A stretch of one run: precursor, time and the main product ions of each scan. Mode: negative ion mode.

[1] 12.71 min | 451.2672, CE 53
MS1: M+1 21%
picco 78.9595: 100, picco 80.0385: 9, picco 81.0462: 8, picco 91.9883: 5, picco 91.9930: 9, picco 93.0470: 8, picco 110.0740: 12, picco 140.0135: 7, picco 214.0506: 6, picco 433.1205: 6, picco 451.2690: 12

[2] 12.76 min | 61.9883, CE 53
picco 61.9883: 100

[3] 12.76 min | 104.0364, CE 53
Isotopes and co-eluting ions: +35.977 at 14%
picco 72.0093: 63, picco 74.0250: 100, picco 78.9135: 13, picco 104.0367: 50

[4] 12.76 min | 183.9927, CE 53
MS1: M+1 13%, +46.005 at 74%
picco 68.9958: 100, picco 69.9993: 50, picco 91.9933: 11, picco 113.9902: 15

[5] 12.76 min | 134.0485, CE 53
picco 82.9439: 26, picco 86.0735: 23, picco 91.9898: 27, picco 107.0373: 36, picco 116.0085: 51, picco 134.0486: 100

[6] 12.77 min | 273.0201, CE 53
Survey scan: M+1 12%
picco 62.0112: 37, picco 68.9959: 100, picco 78.8652: 36, picco 91.9931: 98, picco 131.4469: 43

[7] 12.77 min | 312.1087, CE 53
picco 56.9460: 33, picco 71.9440: 40, picco 134.0488: 100, picco 136.0780: 65, picco 312.1077: 64

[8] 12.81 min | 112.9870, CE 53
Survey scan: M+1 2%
picco 68.9958: 100, picco 91.9901: 4, picco 112.9870: 3

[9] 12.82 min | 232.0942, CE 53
picco 74.0252: 37, picco 90.9352: 13, picco 99.9269: 100, picco 113.0372: 38, picco 223.8132: 17

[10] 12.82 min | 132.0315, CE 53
picco 52.0612: 31, picco 71.0236: 36, picco 72.9089: 35, picco 88.0410: 100, picco 91.9893: 82, picco 91.9945: 49, picco 110.0540: 35

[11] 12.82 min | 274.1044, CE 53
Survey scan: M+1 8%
picco 58.6018: 94, picco 64.3479: 89, picco 69.7384: 80, picco 70.6234: 83, picco 121.4460: 82, picco 132.0190: 100

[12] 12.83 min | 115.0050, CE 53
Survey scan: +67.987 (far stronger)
picco 90.8154: 100

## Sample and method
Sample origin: Mus musculus
Instrument: Thermo Q Exactive Orbitrap
Study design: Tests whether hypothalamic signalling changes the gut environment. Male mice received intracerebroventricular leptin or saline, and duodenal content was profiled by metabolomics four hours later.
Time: 4 h after injection
Treatment: intracerebroventricular leptin
Dose: 3 µg per mouse
Material: duodenum intestinal content
Run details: sample source: Intestinal content
Dataset: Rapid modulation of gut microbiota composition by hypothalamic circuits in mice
